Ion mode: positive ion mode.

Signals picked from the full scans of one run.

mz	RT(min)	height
167.012	0.07	1.5e4
274.968	0.07	3.4e3
172.956	0.07	3.1e3
81.520	0.07	3.2e3
126.989	0.08	5.2e3
129.978	0.09	4.3e3
307.911	0.09	3.9e3
232.927	0.11	6.4e3
220.166	0.11	4.6e3
199.187	0.11	3.7e3
257.975	0.12	7.3e3
255.010	0.12	3.8e3
307.906	0.15	3.4e3
185.114	0.18	7.2e3
279.096	0.19	7.1e3
220.166	0.20	4.5e3
216.086	0.20	3.4e3
232.927	0.21	6.6e3
307.905	0.23	3.1e3
231.907	0.24	5.4e3
145.001	0.24	3.7e3
195.960	0.25	4.3e3
303.109	0.26	6.8e3
299.115	0.26	4.5e3
255.010	0.26	3.6e3
259.143	0.26	1.3e4
301.114	0.26	7.9e3
322.139	0.26	6.5e3
307.145	0.26	5.6e3
98.960	0.26	4.7e3
241.979	0.26	3.7e3
267.143	0.27	2.2e4
293.120	0.27	1.1e4
173.000	0.27	3.2e3
313.171	0.29	3.2e3
207.103	0.29	3.2e3
305.150	0.30	2.4e4
215.224	0.30	1.3e4
369.684	0.30	3.7e3
187.057	0.30	2.0e4
275.987	0.30	8.0e3
274.965	0.30	7.7e3
126.996	0.30	7.6e3
145.007	0.30	6.2e3
230.889	0.30	5.9e3
168.024	0.30	4.8e3
149.951	0.30	3.5e3
255.942	0.31	2.2e4
82.013	0.31	2.0e4
151.033	0.31	1.8e4
216.950	0.31	1.7e4
301.037	0.31	1.5e4
146.028	0.31	1.4e4
178.121	0.31	1.3e4
169.045	0.31	1.2e4
232.927	0.31	1.1e4
300.075	0.31	7.1e3
323.092	0.31	6.9e3
168.566	0.31	6.8e3
341.102	0.31	5.4e3
159.560	0.31	5.1e3
126.100	0.31	4.4e3
328.901	0.31	3.8e3
263.932	0.31	3.5e3
83.014	0.31	3.1e3
73.531	0.31	3.1e3
186.633	0.31	7.4e3
372.263	0.31	6.6e3
109.074	0.31	3.9e3
299.042	0.32	1.9e4
420.972	0.32	2.0e4
169.094	0.32	1.8e4
540.972	0.32	1.6e4
337.010	0.32	1.1e4
422.968	0.32	3.2e3
443.127	0.33	2.1e4
336.845	0.33	1.9e4
479.003	0.33	1.8e4
440.871	0.33	1.7e4
200.040	0.33	1.7e4
189.160	0.33	1.5e4
456.845	0.33	1.4e4
630.954	0.33	1.3e4
360.999	0.33	1.1e4
556.950	0.33	1.0e4
459.103	0.33	1.0e4
209.049	0.33	9.3e3
424.898	0.33	9.2e3
508.859	0.33	8.2e3
322.870	0.33	7.7e3
540.809	0.33	6.7e3
372.886	0.33	6.0e3
644.835	0.33	5.6e3
356.908	0.33	4.3e3
90.976	0.33	3.8e3
766.765	0.33	2.4e4
698.776	0.33	2.4e4
374.975	0.33	2.3e4
326.886	0.33	2.2e4
666.828	0.33	2.1e4
514.881	0.33	2.0e4
188.175	0.33	1.8e4
818.778	0.33	1.7e4
834.752	0.33	1.7e4
510.953	0.33	1.7e4
496.812	0.33	1.6e4
124.922	0.33	1.6e4
106.950	0.33	1.6e4
412.850	0.33	1.5e4
396.876	0.33	1.1e4
291.014	0.33	1.0e4
802.808	0.33	1.0e4
564.801	0.33	8.4e3
650.856	0.33	8.4e3
632.790	0.33	8.2e3
351.990	0.33	7.9e3
310.914	0.33	7.6e3
171.148	0.33	6.7e3
684.802	0.33	6.0e3
571.930	0.33	5.2e3
376.973	0.33	4.7e3
512.952	0.33	4.0e3
471.132	0.33	3.4e3
566.896	0.33	3.1e3
387.009	0.34	1.9e4
371.033	0.34	1.5e4
197.101	0.34	9.8e3
402.982	0.34	6.7e3
179.089	0.34	6.0e3
196.878	0.34	1.8e4
213.075	0.34	1.7e4
165.986	0.34	1.3e4
212.851	0.34	1.0e4
364.907	0.35	1.3e4
203.931	0.35	9.6e3
164.930	0.35	8.4e3
198.875	0.35	3.1e3
185.959	0.35	2.3e4
353.053	0.35	1.4e4
189.134	0.35	1.2e4
169.058	0.35	9.8e3
399.146	0.35	9.2e3
162.953	0.35	8.2e3
151.047	0.35	7.6e3
289.943	0.35	6.6e3
374.098	0.35	6.4e3
157.107	0.35	5.8e3
155.042	0.35	4.3e3
385.003	0.35	3.9e3
414.000	0.35	3.4e3
354.992	0.35	3.4e3
348.935	0.36	1.6e4
137.070	0.36	1.5e4
305.919	0.36	1.2e4
192.023	0.36	7.6e3
241.029	0.36	7.1e3
430.013	0.36	7.0e3
320.975	0.36	6.7e3
425.878	0.36	6.1e3
331.198	0.36	5.9e3
304.162	0.36	5.3e3
357.057	0.36	4.8e3
441.853	0.36	4.7e3
265.213	0.36	4.3e3
326.015	0.36	4.2e3
341.987	0.36	3.2e3
331.072	0.36	3.1e3
301.188	0.36	3.1e3
84.044	0.36	2.4e4
283.020	0.36	2.2e4
126.021	0.36	2.1e4
511.100	0.36	2.1e4
324.047	0.36	1.8e4
340.020	0.36	1.2e4
362.007	0.36	9.7e3
298.993	0.36	8.8e3
346.035	0.36	8.7e3
102.054	0.36	8.7e3
315.203	0.36	5.3e3
305.003	0.36	4.9e3
335.074	0.36	4.6e3
207.996	0.36	4.0e3
533.079	0.36	3.6e3
377.975	0.36	3.4e3
344.085	0.37	5.2e3
80.973	0.37	3.3e3
112.999	0.37	2.2e4
284.054	0.37	8.6e3
129.065	0.37	6.5e3
524.986	0.37	3.2e3
487.033	0.38	2.2e4
543.136	0.38	1.7e4
471.059	0.38	1.5e4
114.065	0.38	1.2e4
370.056	0.38	8.8e3
503.006	0.38	6.9e3
509.010	0.38	6.8e3
354.079	0.38	6.0e3
568.187	0.38	5.7e3
262.103	0.38	5.2e3
310.115	0.38	5.0e3
300.056	0.38	4.7e3
171.149	0.38	4.5e3
158.128	0.38	4.4e3
332.992	0.38	4.4e3
102.091	0.38	2.3e4
264.118	0.38	1.4e4
427.308	0.38	1.3e4
369.250	0.38	1.1e4
308.093	0.38	1.1e4
329.194	0.38	9.8e3
317.194	0.38	8.2e3
228.978	0.38	6.5e3
563.020	0.38	6.2e3
705.185	0.38	6.2e3
138.055	0.38	6.2e3
352.061	0.38	5.6e3
260.053	0.38	5.4e3
347.197	0.38	3.7e3
70.064	0.38	3.5e3
493.041	0.38	3.3e3
422.108	0.38	3.2e3
406.136	0.38	3.1e3
517.266	0.39	1.8e4
343.210	0.39	1.8e4
272.173	0.39	1.7e4
244.078	0.39	1.5e4
546.304	0.39	9.4e3
314.088	0.39	9.3e3
373.219	0.39	7.8e3
273.653	0.39	7.1e3
259.137	0.39	6.7e3
374.217	0.39	6.2e3
263.015	0.39	6.2e3
330.059	0.39	5.6e3
416.252	0.39	5.5e3
542.369	0.39	4.3e3
585.353	0.39	4.2e3
375.212	0.39	4.0e3
357.249	0.39	3.8e3
430.237	0.39	3.7e3
359.200	0.39	3.4e3
247.041	0.40	2.3e4
112.049	0.40	1.5e4
346.041	0.40	1.3e4
327.068	0.40	1.1e4
136.061	0.40	9.4e3
176.124	0.40	9.1e3
484.117	0.40	8.3e3
371.113	0.40	7.6e3
428.289	0.40	7.4e3
441.113	0.40	7.0e3
461.275	0.40	6.2e3
271.154	0.40	5.2e3
194.047	0.40	5.0e3
483.295	0.40	4.9e3
187.111	0.40	4.5e3
541.302	0.40	4.1e3
499.117	0.40	4.1e3
234.908	0.40	3.6e3
282.119	0.40	3.2e3
192.159	0.40	1.9e4
172.133	0.40	1.0e4
279.096	0.40	7.2e3
275.933	0.40	5.1e3
174.149	0.40	4.2e3
125.069	0.40	4.1e3
405.210	0.41	1.1e4
192.031	0.41	8.0e3
173.091	0.41	3.5e3
145.049	0.41	1.4e4
131.929	0.41	4.3e3
207.986	0.41	4.1e3
316.996	0.41	3.5e3
161.979	0.42	7.7e3
193.930	0.42	8.1e3
307.085	0.43	4.6e3
147.112	0.43	4.5e3
204.996	0.43	8.4e3
229.152	0.43	5.7e3
233.915	0.43	3.4e3
185.114	0.44	3.6e3
179.988	0.45	5.0e3
169.034	0.45	4.1e3
195.968	0.45	1.9e4
188.175	0.45	4.6e3
179.991	0.45	4.4e3
218.983	0.46	1.3e4
270.952	0.47	1.1e4
232.010	0.47	6.4e3
306.997	0.47	6.0e3
172.975	0.48	8.5e3
232.013	0.48	6.7e3
223.962	0.48	4.6e3
308.093	0.49	4.4e3
266.892	0.49	3.1e3
112.006	0.50	4.4e3
236.999	0.50	3.4e3
255.945	0.50	3.1e3
128.950	0.51	1.6e4
156.041	0.51	6.4e3
123.040	0.51	5.1e3
160.987	0.51	3.8e3
236.995	0.51	3.4e3
165.045	0.51	3.4e3
176.037	0.51	3.3e3
146.026	0.52	7.7e3
159.968	0.52	6.7e3
188.127	0.52	5.5e3
141.000	0.52	1.8e4
273.956	0.52	1.5e4
88.022	0.52	1.4e4
77.038	0.52	1.3e4
151.034	0.52	1.0e4
345.213	0.52	4.5e3
125.071	0.53	3.5e3
202.038	0.53	1.1e4
136.061	0.53	6.5e3
196.986	0.54	1.6e4
334.125	0.54	3.4e3
515.147	0.54	3.2e3
186.112	0.54	2.2e4
361.183	0.54	2.1e4
327.066	0.54	1.4e4
189.123	0.54	1.3e4
259.134	0.54	9.5e3
368.992	0.54	7.7e3
172.133	0.54	7.3e3
484.116	0.54	6.5e3
517.261	0.54	4.8e3
273.657	0.54	4.8e3
331.045	0.54	4.6e3
161.012	0.54	3.8e3
267.059	0.54	3.7e3
246.064	0.54	3.2e3
304.161	0.54	3.2e3
192.159	0.55	1.6e4
124.040	0.55	1.6e4
324.058	0.55	1.1e4
346.039	0.55	6.8e3
353.011	0.55	4.6e3
174.149	0.55	3.5e3
223.005	0.55	3.4e3
316.989	0.55	5.7e3
160.018	0.55	5.0e3
362.009	0.55	4.9e3
249.046	0.55	4.7e3
180.543	0.55	4.2e3
136.024	0.56	1.9e4
309.050	0.56	1.8e4
119.020	0.56	1.4e4
297.014	0.56	8.6e3
173.011	0.56	8.3e3
154.035	0.56	8.3e3
139.018	0.56	5.6e3
365.008	0.56	5.1e3
315.021	0.56	4.8e3
459.010	0.56	4.5e3
146.997	0.56	4.3e3
267.983	0.56	4.2e3
185.029	0.56	4.2e3
354.937	0.56	3.9e3
293.071	0.56	3.2e3
346.997	0.56	2.0e4
393.001	0.56	7.4e3
290.135	0.56	6.1e3
252.988	0.56	6.0e3
183.007	0.56	5.2e3
377.024	0.56	5.0e3
167.511	0.56	5.0e3
144.104	0.56	5.0e3
191.981	0.56	4.9e3
210.076	0.56	4.1e3
204.380	0.57	1.9e4
145.050	0.57	1.2e4
158.504	0.57	6.5e3
174.002	0.57	4.0e3
172.044	0.57	3.5e3
441.110	0.57	9.5e3
302.971	0.57	9.1e3
320.981	0.57	3.7e3
96.044	0.58	4.8e3
135.028	0.59	4.5e3
283.034	0.59	3.1e3
308.089	0.60	2.3e4
324.047	0.60	1.0e4
357.037	0.60	2.3e4
272.967	0.60	2.0e4
374.026	0.60	1.9e4
409.001	0.60	1.6e4
311.031	0.60	1.5e4
295.064	0.60	1.3e4
160.029	0.60	9.9e3
236.970	0.60	9.5e3
108.514	0.60	9.0e3
239.006	0.60	7.0e3
288.028	0.60	5.0e3
216.020	0.60	4.5e3
300.009	0.60	4.5e3
341.058	0.60	4.4e3
